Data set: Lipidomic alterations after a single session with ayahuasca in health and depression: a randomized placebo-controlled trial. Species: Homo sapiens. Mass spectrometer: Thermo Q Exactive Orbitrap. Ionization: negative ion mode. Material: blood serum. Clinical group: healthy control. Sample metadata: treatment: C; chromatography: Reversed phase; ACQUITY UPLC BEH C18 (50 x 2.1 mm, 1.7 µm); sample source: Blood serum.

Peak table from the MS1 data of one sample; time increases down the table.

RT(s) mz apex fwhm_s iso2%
447 492.2467 1.9e5 9 -
447 157.0058 1.3e5 40 -
447 515.2822 1.2e5 5 -
447 209.0043 1.1e5 47 -
447 298.2471 1.1e5 6 -
447 224.0233 1.0e5 53 -
447 381.3370 1.0e5 8 -
447 171.0663 9.6e4 22 -
447 423.3846 9.4e4 25 -
447 301.0776 8.9e4 15 -
447 183.0330 8.8e4 36 -
448 280.9740 4.3e5 12 -
448 417.5481 3.3e5 4 -
448 417.0918 3.3e5 4 -
448 104.3319 2.1e5 7 -
448 400.3066 1.8e5 7 -
448 239.1289 1.5e5 11 -
448 613.5402 1.2e5 5 -
448 371.1711 1.2e5 7 -
448 217.1082 1.0e5 34 -
448 229.1079 8.8e4 13 -
448 449.0976 8.6e4 9 -
449 158.9754 4.1e5 10 -
449 421.2996 2.7e5 7 -
449 445.2571 2.6e5 9 -
449 252.9788 2.6e5 22 -
449 514.3044 1.8e5 7 -
449 515.2996 1.6e5 9 -
449 689.5573 1.1e5 10 -
449 497.3156 1.1e5 10 -
449 213.0155 1.1e5 11 -
449 555.3024 1.1e5 4 -
449 542.3005 1.0e5 10 -
449 301.1657 1.0e5 26 -
449 508.3563 9.9e4 11 -
449 661.5259 9.5e4 5 -
449 445.2421 9.0e4 9 -
449 231.0873 8.8e4 40 -
450 490.2502 3.6e5 10 -
450 282.9714 1.8e5 12 -
450 483.3102 1.7e5 6 -
450 430.9914 1.4e5 8 -
450 287.0446 1.3e5 9 -
450 343.1763 1.1e5 6 -
450 378.0582 1.1e5 10 -
450 669.2962 1.1e5 7 -
450 241.1809 1.0e5 83 -
450 117.0557 9.4e4 6 -
450 402.9968 9.4e4 7 -
450 204.0264 8.1e4 13 -
450 241.1447 1.4e5 17 -
450 639.2650 1.2e5 7 -
450 259.1189 1.2e5 22 -
450 125.0432 1.0e5 15 -
450 389.0760 9.5e4 11 -
450 183.0046 8.2e4 30 -
450 202.9971 8.2e4 13 -
451 614.9849 1.1e5 13 -
451 555.3500 1.1e5 6 -
451 113.0609 1.0e5 45 -
451 245.1031 8.2e4 35 -
453 229.0448 8.7e4 21 -
453 364.8891 3.7e5 36 -
453 141.0113 2.4e5 24 -
453 300.0808 1.3e5 37 -
455 209.9690 3.8e5 29 -
455 147.9630 1.2e5 30 -
455 146.9720 1.1e5 27 -
455 129.0194 8.6e4 53 -
456 470.2606 1.1e5 19 -
456 230.0281 8.4e4 4 -
456 290.9060 8.3e4 11 -
456 352.9491 1.0e5 28 -
456 442.8667 9.1e4 24 -
457 217.0171 9.5e4 22 -
458 141.0617 1.3e5 18 -
458 469.8854 1.1e5 24 -
458 385.9707 1.1e5 24 -
459 312.8991 1.8e5 38 -
459 236.9531 1.0e5 36 -
459 202.0295 1.6e5 7 -
459 140.9128 1.0e5 24 -
460 148.9701 2.0e5 37 -
460 336.8939 8.4e4 21 -
461 197.9632 1.2e5 26 -
462 391.9083 4.6e5 28 -
462 225.1134 8.5e4 27 -
462 348.8759 1.4e5 33 -
462 255.9606 1.0e5 16 -
462 361.1870 8.5e4 16 -
463 373.8977 1.3e5 27 -
463 188.0353 1.1e5 34 -
465 295.9203 1.3e5 33 -
465 289.9087 1.1e5 36 -
465 256.9196 1.1e5 32 -
465 302.9992 8.7e4 21 -
466 805.4403 1.3e5 7 -
466 270.8987 1.1e5 31 -
467 188.8975 1.4e5 31 -
467 130.9922 1.2e5 32 -
